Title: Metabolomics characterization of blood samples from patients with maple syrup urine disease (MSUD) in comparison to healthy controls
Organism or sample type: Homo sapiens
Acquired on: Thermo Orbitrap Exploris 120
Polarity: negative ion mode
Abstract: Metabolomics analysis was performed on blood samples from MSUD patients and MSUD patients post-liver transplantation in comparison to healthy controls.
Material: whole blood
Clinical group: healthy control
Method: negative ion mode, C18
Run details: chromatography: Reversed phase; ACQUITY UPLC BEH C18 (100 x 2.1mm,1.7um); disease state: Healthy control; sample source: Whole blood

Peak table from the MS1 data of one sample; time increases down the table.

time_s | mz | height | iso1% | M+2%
212 | 724.5295 | 6.6e5 | 48 | -
212 | 790.5958 | 1.1e5 | 53 | -
212 | 811.5689 | 1.1e5 | - | -
212 | 796.5499 | 1.0e5 | - | -
213 | 805.6192 | 2.0e5 | - | -
213 | 293.1395 | 6.2e4 | - | -
213 | 624.5577 | 6.6e4 | - | -
213 | 391.3582 | 5.8e4 | - | -
213 | 736.5287 | 2.2e5 | - | -
214 | 848.5424 | 1.1e5 | 44 | -
214 | 85.1715 | 9.5e4 | - | -
214 | 728.5240 | 6.5e4 | - | -
214 | 736.4947 | 6.5e4 | - | -
214 | 116.9345 | 6.0e4 | - | -
214 | 829.5356 | 5.7e4 | - | -
214 | 699.4973 | 4.7e5 | 44 | 10
214 | 273.9787 | 1.4e5 | - | -
214 | 794.5096 | 7.6e4 | - | -
214 | 813.4721 | 7.0e4 | - | -
214 | 806.5319 | 6.9e4 | - | -
214 | 339.3268 | 6.9e5 | 22 | -
214 | 112.9856 | 2.8e5 | - | -
214 | 142.0203 | 1.8e5 | - | -
214 | 797.5540 | 5.3e4 | - | -
214 | 830.5924 | 5.0e5 | 54 | -
214 | 777.5754 | 6.2e4 | 68 | -
214 | 715.4919 | 6.1e4 | - | -
215 | 165.0408 | 1.4e5 | - | -
215 | 702.5077 | 1.1e5 | 44 | -
215 | 883.5342 | 1.6e5 | 65 | 15
215 | 137.0357 | 1.3e5 | - | -
215 | 779.5991 | 7.0e4 | - | -
215 | 764.5805 | 5.2e4 | - | -
215 | 857.5187 | 5.2e5 | 48 | 17
215 | 698.5131 | 3.0e5 | 46 | -
215 | 223.0284 | 1.6e5 | - | -
215 | 116.9209 | 6.5e4 | - | -
215 | 90.0277 | 5.4e4 | - | -
216 | 864.5761 | 1.7e5 | 55 | 17
216 | 313.0786 | 1.5e5 | - | -
216 | 719.5347 | 1.2e5 | 32 | -
216 | 812.9701 | 5.9e4 | - | -
216 | 129.9758 | 5.7e4 | - | -
216 | 239.0597 | 3.7e5 | - | -
216 | 596.5262 | 1.9e5 | 41 | -
216 | 165.0409 | 1.8e5 | - | -
216 | 174.0020 | 1.7e5 | - | -
216 | 582.5106 | 1.0e5 | - | -
216 | 144.9235 | 7.9e4 | - | -
216 | 240.0592 | 6.1e4 | - | -
216 | 171.0277 | 5.6e4 | - | -
216 | 891.5695 | 5.3e4 | - | -
216 | 599.5008 | 2.0e5 | 38 | -
216 | 668.4567 | 1.4e5 | 34 | -
216 | 860.5431 | 1.2e5 | 60 | -
216 | 850.5607 | 6.1e4 | - | -
216 | 125.9003 | 5.4e4 | - | -
217 | 151.0224 | 1.3e5 | - | -
217 | 392.3536 | 8.6e4 | - | -
217 | 161.0627 | 1.3e5 | - | -
217 | 132.9426 | 1.0e5 | - | -
217 | 177.0383 | 1.0e5 | - | -
217 | 115.0208 | 2.0e5 | - | -
217 | 353.3425 | 5.3e4 | - | -
217 | 114.0245 | 5.2e4 | - | -
217 | 176.0420 | 5.2e4 | - | -
218 | 123.9021 | 9.8e4 | - | -
218 | 215.9218 | 7.0e4 | - | -
218 | 205.0140 | 4.6e5 | - | -
218 | 204.0176 | 3.2e5 | - | -
218 | 165.0382 | 1.6e5 | - | -
218 | 143.9914 | 1.3e5 | - | -
218 | 158.0122 | 1.3e5 | - | -
218 | 156.9446 | 7.7e4 | - | -
218 | 164.0418 | 7.5e4 | - | -
218 | 248.0246 | 5.3e4 | - | -
218 | 161.9136 | 2.7e5 | - | -
218 | 133.0314 | 2.6e5 | - | -
218 | 201.0421 | 1.9e5 | - | -
218 | 249.0210 | 6.9e4 | - | -
218 | 235.0419 | 6.5e4 | - | -
218 | 132.0350 | 5.8e4 | - | -
218 | 114.9493 | 5.5e4 | - | -
218 | 247.0417 | 2.3e5 | - | -
218 | 151.0227 | 2.1e5 | - | -
218 | 173.9548 | 1.2e5 | - | -
218 | 150.0263 | 1.1e5 | - | -
218 | 175.9513 | 7.3e4 | - | -
218 | 190.0375 | 5.8e4 | - | -
219 | 174.9512 | 5.3e5 | - | -
219 | 275.0574 | 2.8e5 | - | -
219 | 195.0268 | 2.5e5 | - | -
219 | 246.0453 | 2.3e5 | - | -
219 | 177.0555 | 2.1e5 | - | -
219 | 114.9363 | 1.0e5 | - | -
219 | 192.0347 | 9.9e4 | - | -
219 | 191.0348 | 9.1e4 | - | -
219 | 274.0610 | 9.0e4 | - | -
219 | 319.0645 | 8.7e4 | - | -
219 | 121.0313 | 6.3e4 | - | -
